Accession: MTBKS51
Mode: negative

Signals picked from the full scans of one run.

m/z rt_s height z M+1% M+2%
249.129 312 2.0e1 - - -
589.221 313 4.1e0 - - -
371.112 313 2.1e1 - - -
341.101 313 1.8e1 - - -
679.143 314 2.6e1 - - -
823.284 314 1.6e1 - - -
389.118 314 1.5e1 - - -
164.042 314 1.5e1 - - -
723.152 314 9.2e0 - - -
133.011 314 2.7e1 - - -
577.151 314 2.0e1 - - -
535.310 314 1.9e1 - - -
428.091 314 1.0e1 - - -
715.258 314 8.1e0 - - -
168.838 315 1.2e1 - - -
103.922 315 1.1e1 - - -
763.258 315 1.9e1 - - -
401.115 315 1.3e1 - - -
829.132 315 7.1e0 - - -
121.027 316 3.5e1 - - -
776.237 316 2.8e1 - - -
561.001 316 5.1e1 - - -
416.102 316 1.4e1 - - -
577.997 317 1.4e1 - - -
137.010 317 4.9e1 - - -
385.146 317 1.8e1 - - -
753.207 317 1.6e1 - - -
160.842 317 9.1e0 - - -
794.281 317 5.1e0 - - -
501.150 318 5.3e1 - - -
427.095 318 3.6e1 - - -
623.153 318 3.5e1 - - -
576.992 318 3.2e1 - - -
172.829 318 2.7e1 - - -
102.947 318 2.0e1 - - -
419.131 319 6.0e1 - - -
781.283 319 3.6e1 - - -
115.917 319 9.7e0 - - -
206.965 319 8.1e0 - - -
505.268 319 4.1e0 - - -
118.991 319 7.1e0 - - -
759.240 320 2.9e1 - - -
634.049 320 1.3e1 - - -
100.931 320 9.9e0 - - -
235.096 320 3.4e1 - - -
168.834 320 1.5e1 - - -
112.985 320 7.1e0 - - -
919.272 320 5.1e0 - - -
532.079 321 2.2e1 - - -
807.278 321 7.1e0 - - -
677.120 321 5.7e1 - - -
137.006 321 5.0e1 - - -
134.981 321 7.1e0 - - -
145.924 322 7.1e0 - - -
895.322 322 5.1e0 - - -
822.329 322 3.0e1 - - -
162.979 323 1.1e1 - - -
704.234 323 7.1e0 - - -
132.867 323 7.1e0 - - -
127.873 324 1.1e1 - - -
164.052 325 1.1e1 - - -
321.190 325 7.1e0 - - -
112.985 325 7.1e0 - - -
179.104 325 3.2e1 - - -
133.012 325 1.8e1 - - -
549.280 325 6.1e0 - - -
736.081 326 5.5e1 - - -
247.058 326 2.8e1 - - -
573.154 326 1.8e1 - - -
535.315 326 2.4e1 - - -
731.040 326 1.4e1 - - -
678.135 327 1.7e1 - - -
102.950 327 1.7e1 - - -
692.074 327 1.4e1 - - -
929.286 327 6.1e0 - - -
690.086 327 3.3e1 - - -
760.232 327 1.0e1 - - -
218.868 327 7.1e0 - - -
690.074 328 2.7e1 - - -
134.871 328 8.2e0 - - -
100.935 329 4.6e0 - - -
681.360 329 2.5e1 - - -
127.872 329 1.3e1 - - -
579.333 329 9.1e0 - - -
133.008 330 1.7e1 - - -
136.872 330 8.9e0 - - -
141.868 331 6.1e0 - - -
102.945 331 2.4e1 - - -
162.975 331 1.2e1 - - -
681.347 331 1.2e1 - - -
478.074 331 6.4e0 - - -
103.917 332 1.0e1 - - -
763.249 332 9.2e0 - - -
123.895 332 5.1e0 - - -
519.308 332 8.1e0 - - -
173.866 332 7.8e0 - - -
535.310 333 2.9e1 - - -
125.870 333 1.6e1 - - -
731.059 333 6.6e0 - - -
145.934 334 9.1e0 - - -
